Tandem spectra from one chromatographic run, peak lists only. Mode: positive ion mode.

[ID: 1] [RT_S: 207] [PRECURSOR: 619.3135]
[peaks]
> 110.0687=11
> 120.1011=12
> 130.0900=11
> 156.0773=12
> 176.1125=15
> 185.0931=19
> 185.1689=12
> 202.1274=11
> 229.1176=13
> 241.0983=13
> 243.1412=11
> 244.0919=13
> 269.1656=10
> 279.1391=13
> 351.2992=12
> 353.1885=11
> 353.2243=10
> 356.1951=11
> 360.1257=14
> 371.2009=11
> 372.1766=14
> 387.1478=16
> 393.2273=13
> 417.7610=11
> 432.4125=12
> 451.1950=11
> 468.2405=13
> 482.3115=12
> 486.2398=11
> 508.2288=12
> 517.7646=11
> 611.3203=12
> 616.3119=12
> 617.3214=14
> 617.6720=11
> 619.3107=100
END

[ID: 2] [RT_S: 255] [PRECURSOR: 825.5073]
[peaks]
> 120.0801=20
> 188.1483=15
> 194.0978=17
> 197.1980=22
> 199.1036=15
> 202.0088=16
> 213.1220=18
> 248.0996=28
> 261.1577=17
> 263.1306=21
> 274.1063=16
> 284.1266=31
> 302.1120=16
> 360.1209=15
> 370.2175=22
> 387.1905=16
> 391.3640=18
> 397.2093=24
> 412.2902=16
> 433.1497=15
> 443.2918=19
> 446.1991=15
> 480.7458=17
> 486.2563=100
> 487.2545=28
> 488.2629=20
> 510.2657=18
> 510.3106=20
> 560.2007=22
> 569.3512=17
> 571.3023=17
> 600.3719=24
> 708.9583=15
> 818.7788=15
> 822.0584=19
> 825.5081=25
END

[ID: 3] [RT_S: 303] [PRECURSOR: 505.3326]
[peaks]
> 102.0484=9
> 111.1026=11
> 120.0824=16
> 130.0953=8
> 148.0064=9
> 150.1033=10
> 159.1134=10
> 161.1291=8
> 173.0892=8
> 175.1193=10
> 177.0184=10
> 181.0079=13
> 192.0399=9
> 192.1446=8
> 196.8045=9
> 200.1371=9
> 201.1310=8
> 201.1592=8
> 203.1857=10
> 221.0389=9
> 223.0472=8
> 251.1805=8
> 268.9601=9
> 277.1688=8
> 292.0948=9
> 310.0668=8
> 349.0301=9
> 357.2332=9
> 374.2827=8
> 385.2024=9
> 406.2978=9
> 422.1361=8
> 446.3038=9
> 453.3657=9
> 503.3558=11
> 505.3351=100
END

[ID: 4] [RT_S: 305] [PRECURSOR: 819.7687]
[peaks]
> 45.9854=9
> 148.9948=8
> 183.1349=8
> 191.1429=9
> 208.0973=8
> 212.0676=9
> 232.0728=7
> 268.3378=7
> 273.1925=7
> 292.1219=8
> 300.1607=7
> 319.1243=7
> 328.1574=11
> 355.2647=52
> 356.2636=11
> 358.2596=7
> 373.2745=100
> 374.2782=20
> 375.2807=10
> 391.2861=16
> 392.2918=17
> 410.2944=9
> 413.2790=7
> 413.3481=13
> 423.0473=7
> 424.2625=7
> 491.2805=7
> 509.3273=7
> 519.2629=7
> 528.7824=7
> 579.2116=9
> 678.8037=8
> 709.3707=9
> 723.8713=9
> 743.3452=7
> 806.4591=9
END

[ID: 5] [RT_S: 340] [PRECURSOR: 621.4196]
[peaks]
> 127.1086=12
> 132.0755=14
> 134.0130=14
> 145.0948=11
> 168.0349=15
> 199.1795=14
> 203.1747=12
> 233.0158=11
> 244.1299=14
> 250.1611=13
> 253.9356=12
> 258.1405=17
> 277.0731=13
> 285.9547=17
> 287.0786=14
> 299.0807=11
> 324.1121=12
> 354.1743=12
> 376.0388=17
> 397.1110=11
> 403.1750=12
> 409.3050=13
> 430.8890=12
> 436.2285=16
> 453.0403=12
> 486.2579=13
> 495.0201=12
> 513.0808=11
> 520.9182=13
> 537.1582=12
> 540.0010=13
> 540.5129=12
> 541.0074=12
> 582.2542=13
> 586.1700=12
> 621.4160=100
END

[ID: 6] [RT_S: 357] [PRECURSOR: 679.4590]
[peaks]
> 86.0947=10
> 157.0996=10
> 173.0499=9
> 197.9803=9
> 199.1147=9
> 202.1217=12
> 215.1588=9
> 229.1198=10
> 243.1273=11
> 253.9986=9
> 280.0986=12
> 283.0340=8
> 286.0989=9
> 298.1322=10
> 300.3536=10
> 303.1540=12
> 331.0771=10
> 339.1774=9
> 420.2064=10
> 436.2278=10
> 443.1931=9
> 461.2937=9
> 469.2346=9
> 474.1693=9
> 476.2450=12
> 486.2923=10
> 495.3512=13
> 500.2298=10
> 544.2713=10
> 572.2050=9
> 581.2366=9
> 585.0148=9
> 585.2402=9
> 672.3349=11
> 677.3232=10
> 679.4618=100
END

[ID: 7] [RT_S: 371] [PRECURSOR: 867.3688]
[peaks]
> 437.1938=5
> 453.1672=100
> 454.1672=34
> 455.1647=12
END

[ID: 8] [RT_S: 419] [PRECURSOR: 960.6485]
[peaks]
> 104.1087=13
> 184.0721=8
> 345.7915=4
> 480.3424=4
> 481.3492=4
> 482.3470=4
> 502.3274=7
> 504.3417=10
> 506.7191=5
> 522.3526=100
> 523.3559=23
> 524.3623=13
> 525.3665=4
> 544.3334=9
END

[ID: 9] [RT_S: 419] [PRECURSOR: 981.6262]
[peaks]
> 104.1065=41
> 173.0132=10
> 184.0721=10
> 221.0741=13
> 232.9819=10
> 270.0433=11
> 313.2688=11
> 335.1911=10
> 380.7594=11
> 403.3018=11
> 480.3180=13
> 485.2704=21
> 486.2585=10
> 489.2377=10
> 503.3107=14
> 504.3436=24
> 505.3315=11
> 522.3558=18
> 523.3569=11
> 527.2608=12
> 537.4031=17
> 538.4524=10
> 540.2991=10
> 544.3373=100
> 544.4153=16
> 545.3402=39
> 545.4308=14
> 546.3419=19
> 561.5980=12
> 571.1303=11
> 813.3657=10
> 825.3260=11
> 827.4118=12
> 828.4700=11
> 901.7369=11
> 933.0139=12
END

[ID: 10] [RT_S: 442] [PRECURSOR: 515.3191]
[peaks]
> 104.1070=23
> 105.0686=9
> 113.0070=15
> 135.1129=9
> 143.0179=10
> 155.0079=13
> 158.9013=10
> 158.9840=10
> 160.0410=11
> 161.0208=9
> 170.1564=9
> 173.0213=9
> 176.9918=14
> 187.0375=13
> 198.9774=11
> 199.1037=11
> 215.2640=10
> 220.1799=11
> 235.9379=12
> 246.1185=14
> 251.0264=16
> 255.1628=9
> 259.0803=10
> 260.1308=13
> 299.1493=9
> 301.1606=9
> 333.1568=11
> 340.2843=9
> 359.2652=9
> 383.0326=14
> 412.3347=10
> 437.3458=12
> 457.2636=10
> 475.3392=9
> 501.2712=12
> 515.3190=100
END

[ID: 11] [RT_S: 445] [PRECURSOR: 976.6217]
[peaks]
> 185.0039=5
> 205.0061=6
> 216.0663=6
> 221.1275=7
> 245.0747=5
> 248.9550=6
> 311.3072=5
> 314.1475=6
> 324.1689=5
> 341.3027=28
> 341.6568=5
> 342.3056=5
> 371.8025=5
> 403.1745=5
> 421.2743=8
> 454.2973=5
> 464.3182=21
> 465.3212=5
> 467.3291=5
> 477.3302=6
> 482.3235=100
> 482.3844=7
> 483.3259=19
> 484.3218=5
> 484.3612=7
> 484.4312=10
> 485.3416=7
> 486.1785=5
> 488.2978=5
> 506.3126=6
> 511.1908=6
> 539.2734=6
> 539.3962=7
> 561.2583=5
> 599.2358=5
> 647.0529=5
END

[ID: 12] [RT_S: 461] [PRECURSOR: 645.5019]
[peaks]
> 127.0816=9
> 137.0538=7
> 152.0850=8
> 164.9389=7
> 177.1667=7
> 200.8972=7
> 214.2705=7
> 229.2019=6
> 261.2187=7
> 268.8103=7
> 271.6959=9
> 309.2274=8
> 323.2441=12
> 328.0856=9
> 329.1630=8
> 332.3009=8
> 337.1050=7
> 343.2213=15
> 344.1822=6
> 344.2310=9
> 345.2371=100
> 346.2439=35
> 347.1100=7
> 347.2337=16
> 347.2703=7
> 349.2717=6
> 355.2560=7
> 361.2254=9
> 362.2365=7
> 367.2134=7
> 384.2434=6
> 449.3201=6
> 469.3511=7
> 511.4068=7
> 576.3927=7
> 589.2828=7
END

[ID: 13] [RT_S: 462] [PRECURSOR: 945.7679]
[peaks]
> 120.0815=8
> 145.0875=7
> 227.1001=6
> 250.9979=8
> 296.2202=6
> 312.8595=9
> 333.2002=6
> 340.2255=6
> 341.2017=6
> 342.2341=7
> 343.1320=13
> 343.2207=16
> 343.2793=6
> 345.2357=100
> 346.2435=28
> 347.2450=6
> 369.1778=7
> 375.2295=7
> 402.2531=10
> 429.1574=8
> 480.1532=6
> 522.2344=6
> 527.2844=7
> 560.3888=6
> 596.3636=7
> 639.4966=7
> 640.4874=12
> 641.4800=10
> 643.4807=9
> 645.2038=7
> 646.3026=7
> 646.4973=7
> 648.4191=6
> 650.3339=6
> 818.2270=6
> 918.4634=7
END

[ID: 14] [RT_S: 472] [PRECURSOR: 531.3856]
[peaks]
> 133.9254=11
> 143.0179=14
> 158.9789=10
> 164.0415=14
> 178.9013=11
> 179.1353=10
> 184.0669=13
> 196.9440=25
> 199.0923=9
> 207.0377=9
> 222.1189=13
> 224.0250=13
> 225.1600=9
> 231.0987=10
> 243.2948=14
> 248.7700=9
> 262.1255=15
> 269.0385=10
> 285.6923=12
> 293.2068=13
> 315.1631=12
> 325.2078=11
> 339.1483=13
> 341.3373=14
> 344.3444=11
> 373.2221=11
> 375.8958=10
> 401.1932=14
> 428.3793=13
> 429.3097=14
> 464.0775=11
> 470.2472=12
> 471.3040=13
> 476.2538=11
> 529.7521=20
> 531.3843=100
END

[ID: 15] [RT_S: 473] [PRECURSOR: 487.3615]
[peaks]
> 130.0480=9
> 145.1022=9
> 154.1564=13
> 163.0326=6
> 179.9934=6
> 202.0289=10
> 214.1691=13
> 231.0388=13
> 238.8786=11
> 263.0892=7
> 292.8910=5
> 298.2702=8
> 309.1685=10
> 313.2927=5
> 321.2735=8
> 330.2104=9
> 337.3101=6
> 343.2209=15
> 350.7860=6
> 372.1407=8
> 373.2190=10
> 403.2991=12
> 427.2029=9
> 443.3449=6
> 445.2681=7
> 447.3048=8
> 482.3956=5
> 485.3515=7
> 485.4128=10
> 487.3628=100
END

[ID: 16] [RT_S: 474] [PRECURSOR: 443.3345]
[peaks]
> 81.0705=14
> 97.0999=12
> 105.0675=16
> 107.0854=14
> 109.0631=14
> 111.0782=14
> 113.9134=14
> 125.0264=11
> 134.1053=12
> 139.1073=13
> 147.1154=14
> 150.1402=12
> 163.1469=12
> 165.1217=12
> 169.0235=17
> 171.1103=12
> 176.1548=13
> 177.1485=12
> 184.1159=12
> 185.1423=15
> 188.1486=11
> 189.1643=18
> 199.1573=11
> 201.1682=15
> 203.1664=11
> 219.1775=13
> 220.9419=13
> 229.2007=12
> 261.2450=13
> 275.2335=14
> 287.2305=13
> 314.0603=13
> 365.3500=12
> 423.3623=13
> 441.2964=32
> 443.3329=100
END

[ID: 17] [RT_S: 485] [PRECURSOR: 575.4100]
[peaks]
> 108.0812=11
> 114.0385=9
> 117.0492=11
> 124.0258=11
> 132.1075=17
> 135.0021=9
> 136.0550=14
> 166.1130=12
> 179.1302=16
> 197.0726=10
> 226.0830=15
> 238.1201=10
> 239.8841=10
> 251.0266=9
> 259.1604=10
> 270.1485=11
> 287.1157=14
> 291.2309=12
> 313.2678=9
> 317.1322=10
> 321.0738=16
> 355.1253=10
> 365.3078=12
> 375.2491=11
> 379.2491=12
> 384.1464=12
> 408.3284=9
> 430.2457=9
> 459.3539=10
> 489.3005=14
> 535.2527=9
> 536.2603=11
> 572.4247=9
> 573.2477=11
> 573.3620=19
> 575.4117=100
END

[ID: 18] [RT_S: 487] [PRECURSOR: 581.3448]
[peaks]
> 89.0621=8
> 93.0683=9
> 100.8993=9
> 111.0841=7
> 111.1134=8
> 121.1035=7
> 125.1331=7
> 139.1074=8
> 145.0520=10
> 145.0872=40
> 146.0856=8
> 153.9025=7
> 175.1441=7
> 187.1494=7
> 201.1739=7
> 209.1172=8
> 226.0505=9
> 229.0551=7
> 231.2082=9
> 256.0724=8
> 263.1571=9
> 276.2834=7
> 282.0993=8
> 282.2763=7
> 295.1921=8
> 339.2900=100
> 340.2946=26
> 342.1835=7
> 377.3012=7
> 379.7532=8
> 381.2383=7
> 466.3298=8
> 501.3738=16
> 535.2700=10
> 536.2692=12
> 546.3713=7
END

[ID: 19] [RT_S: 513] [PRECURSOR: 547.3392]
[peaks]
> 71.0986=12
> 96.9921=9
> 109.1004=11
> 116.9998=12
> 119.0826=10
> 121.1055=9
> 132.0985=10
> 155.0096=17
> 169.9732=13
> 176.8840=13
> 190.9620=10
> 215.1826=9
> 225.1127=12
> 235.1175=16
> 251.1275=12
> 269.2281=10
> 281.0759=11
> 281.2316=12
> 283.0814=9
> 287.2191=10
> 296.1215=9
> 305.2384=12
> 323.2969=14
> 374.2219=9
> 383.2432=11
> 399.4559=12
> 443.2694=9
> 467.1538=10
> 477.5006=10
> 488.3032=9
> 501.3608=9
> 521.3770=9
> 528.3631=10
> 530.3755=9
> 545.1447=9
> 545.3979=100
END

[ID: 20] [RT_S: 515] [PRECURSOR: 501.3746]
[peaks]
> 80.9434=8
> 107.0854=8
> 113.0008=9
> 121.0990=7
> 135.0022=8
> 140.0678=11
> 163.1113=12
> 179.1012=7
> 184.0754=8
> 189.0058=10
> 190.0853=11
> 218.1174=8
> 231.0267=9
> 240.1738=7
> 243.0753=6
> 251.1244=7
> 251.7927=9
> 266.1223=9
> 277.1297=7
> 283.2454=7
> 305.2420=9
> 321.2380=6
> 334.2576=8
> 339.1710=8
> 357.1476=6
> 369.7784=8
> 372.2251=7
> 399.2455=7
> 438.7611=7
> 439.1901=8
> 463.3230=13
> 476.6801=10
> 482.3651=9
> 496.9066=9
> 499.2446=9
> 501.3761=100
END

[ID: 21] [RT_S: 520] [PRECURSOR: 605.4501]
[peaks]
> 123.0777=6
> 164.9312=6
> 171.0943=6
> 186.1060=5
> 227.1240=5
> 233.0581=5
> 260.1274=7
> 267.0565=7
> 269.0134=6
> 274.0469=5
> 274.1753=6
> 291.0901=7
> 300.3606=5
> 303.1438=7
> 303.2407=5
> 308.2528=5
> 311.2616=5
> 313.6862=5
> 321.2480=6
> 325.2112=100
> 325.2839=6
> 326.2149=29
> 326.2599=6
> 327.2223=6
> 328.2800=5
> 375.1601=5
> 421.2340=5
> 447.2131=5
> 509.4037=7
> 537.4019=7
> 549.4594=7
> 560.4828=5
> 587.3251=7
> 602.4177=6
> 603.4308=13
> 605.4517=6
END

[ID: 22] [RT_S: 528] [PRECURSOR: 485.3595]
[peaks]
> 86.1189=12
> 95.0830=11
> 96.9255=13
> 97.0567=16
> 121.0070=10
> 124.9373=12
> 130.0638=13
> 132.0916=15
> 139.1142=10
> 162.0213=9
> 163.1543=11
> 165.0770=9
> 176.9844=13
> 177.1590=12
> 179.1382=9
> 184.0914=9
> 187.1464=16
> 189.1587=14
> 205.1516=14
> 217.8853=16
> 235.0961=12
> 240.8549=14
> 271.1689=12
> 287.2404=9
> 297.2478=9
> 319.1027=11
> 369.1057=12
> 371.1555=9
> 409.3574=12
> 411.0403=9
> 416.2395=9
> 441.3336=11
> 479.9883=12
> 483.3038=9
> 483.3868=10
> 485.3604=100
END

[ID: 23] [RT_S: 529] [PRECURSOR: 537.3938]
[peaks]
> 86.0930=9
> 95.0868=7
> 114.0916=8
> 129.0568=8
> 135.1129=8
> 145.0876=7
> 151.1476=7
> 163.0222=9
> 173.1364=8
> 182.8877=7
> 194.0287=8
> 251.2438=9
> 269.9001=9
> 275.1671=8
> 280.1689=8
> 282.2747=10
> 289.2854=7
> 298.2664=7
> 311.3531=8
> 324.2695=7
> 341.2604=7
> 354.8480=8
> 363.1831=9
> 369.1704=7
> 369.2074=7
> 387.7820=9
> 398.3795=8
> 410.2908=9
> 438.7064=9
> 479.3044=8
> 492.3126=9
> 497.3358=8
> 503.8381=13
> 523.9669=8
> 535.2939=9
> 537.3921=100
END

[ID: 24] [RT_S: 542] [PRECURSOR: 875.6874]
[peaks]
> 87.0456=10
> 97.1037=9
> 148.0938=8
> 194.9714=8
> 225.0889=7
> 225.2559=8
> 265.1664=9
> 277.2156=7
> 309.1999=8
> 352.2842=8
> 363.3275=9
> 365.2951=10
> 374.2257=8
> 377.2351=9
> 384.7312=8
> 395.2003=8
> 449.3394=76
> 450.3403=41
> 451.3473=12
> 452.7108=10
> 454.0906=7
> 460.7996=8
> 461.3161=7
> 462.8715=7
> 467.3495=100
> 468.3527=38
> 469.3541=8
> 477.1618=8
> 486.7011=7
> 490.3831=8
> 513.0767=9
> 537.0159=8
> 537.3989=7
> 538.4011=7
> 689.6413=8
> 710.4367=8
END

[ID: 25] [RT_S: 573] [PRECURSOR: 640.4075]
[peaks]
> 87.0443=39
> 89.0619=36
> 115.0724=26
> 117.0878=57
> 125.9792=28
> 131.0949=28
> 145.0923=41
> 147.0697=26
> 162.9003=32
> 171.0995=26
> 177.1151=26
> 200.1187=81
> 203.1252=61
> 227.2026=26
> 232.1365=30
> 261.1740=32
> 263.1274=27
> 316.9691=28
> 326.8086=28
> 367.3163=39
> 394.9350=28
> 414.9827=34
> 415.2404=24
> 428.7827=31
> 471.1833=24
> 473.1529=25
> 473.9402=24
> 500.1723=28
> 515.3253=33
> 518.3259=27
> 522.2526=24
> 531.3227=26
> 574.3662=32
> 582.3641=27
> 638.8172=26
> 640.3998=100
END

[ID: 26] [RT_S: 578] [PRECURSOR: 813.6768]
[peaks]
> 125.0105=9
> 126.0193=10
> 134.0405=9
> 136.0618=10
> 141.0314=10
> 184.0732=100
> 184.1127=14
> 185.0742=13
> 284.8864=15
> 303.0468=15
> 329.1882=12
> 358.1393=11
> 363.1638=10
> 363.2927=13
> 381.2953=10
> 401.3007=12
> 405.3288=14
> 407.3684=12
> 412.3062=11
> 424.7244=10
> 426.1892=10
> 438.8684=16
> 477.6821=9
> 547.4389=11
> 553.5253=11
> 554.6108=11
> 582.8485=15
> 611.0255=12
> 627.5501=10
> 629.5360=16
> 629.9501=11
> 642.9183=15
> 678.8971=12
> 712.8163=9
> 797.5422=10
> 811.5991=14
END

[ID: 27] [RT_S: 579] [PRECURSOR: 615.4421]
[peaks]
> 115.0874=10
> 117.0921=9
> 140.1453=7
> 144.0718=8
> 146.0902=9
> 147.1155=7
> 157.1297=7
> 176.9892=29
> 184.0697=9
> 227.1332=11
> 230.1480=9
> 238.1199=9
> 249.1842=7
> 265.2114=8
> 272.9195=10
> 289.0826=7
> 333.2149=8
> 336.1277=7
> 344.2598=8
> 347.7837=9
> 381.0822=9
> 383.3128=7
> 397.2178=8
> 427.3475=9
> 439.3477=8
> 455.3533=8
> 470.9504=7
> 472.2817=7
> 529.3773=8
> 559.3401=8
> 570.4001=7
> 571.3500=8
> 599.3823=7
> 613.3425=7
> 613.4331=7
> 615.4434=100
END

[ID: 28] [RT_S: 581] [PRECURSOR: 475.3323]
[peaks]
> 132.1096=10
> 138.8726=15
> 145.9796=10
> 153.0130=10
> 161.1342=9
> 172.0029=9
> 176.0650=14
> 184.1262=12
> 184.8823=9
> 186.0897=10
> 189.1092=10
> 208.9757=13
> 216.1397=21
> 229.1356=10
> 230.1478=22
> 234.1487=15
> 239.1239=15
> 240.1886=12
> 243.1653=16
> 244.1651=10
> 258.1864=100
> 259.1846=47
> 261.1768=11
> 297.2851=13
> 303.1922=18
> 333.2726=15
> 399.3518=10
> 427.2568=12
> 431.2780=11
> 431.3425=11
> 432.3133=10
> 458.2802=11
> 473.3087=12
> 473.4035=11
> 473.8188=11
> 475.3365=14
END

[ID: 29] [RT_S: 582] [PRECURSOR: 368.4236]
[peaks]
> 93.0719=6
> 105.0747=9
> 111.0440=10
> 137.1352=7
> 147.0528=7
> 183.1857=7
> 209.0591=6
> 213.1082=6
> 251.1208=8
> 256.2626=5
> 268.2664=13
> 300.2263=5
> 321.3122=5
> 324.3251=22
> 325.0753=5
> 325.3355=7
> 341.1905=5
> 352.3807=8
> 368.4217=100
END

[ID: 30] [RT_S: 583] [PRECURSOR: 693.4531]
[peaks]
> 162.1350=6
> 163.1542=6
> 171.1256=7
> 184.0751=6
> 186.0763=6
> 212.0995=6
> 229.1533=6
> 241.1849=7
> 249.0743=9
> 269.2440=6
> 330.1556=6
> 337.1270=6
> 337.2390=6
> 339.2766=6
> 349.2681=7
> 355.2623=11
> 356.3022=6
> 377.3041=7
> 380.9307=6
> 409.2122=6
> 415.2420=7
> 437.2065=6
> 438.2110=6
> 443.2521=7
> 484.3790=7
> 485.3728=6
> 505.3425=17
> 506.3423=10
> 551.3344=9
> 559.3165=6
> 560.4783=6
> 608.3915=7
> 690.4463=6
> 691.3057=7
> 691.4487=14
> 693.4508=100
END

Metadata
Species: Mus musculus
Acquired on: maXis
Method: extraction methanol-water (1:1); C18 positive ESI
Extract: methanol-water (1:1)
Sex: female
Health: healthy
Genotype: specific pathogen free
Project: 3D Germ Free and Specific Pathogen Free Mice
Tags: mouse
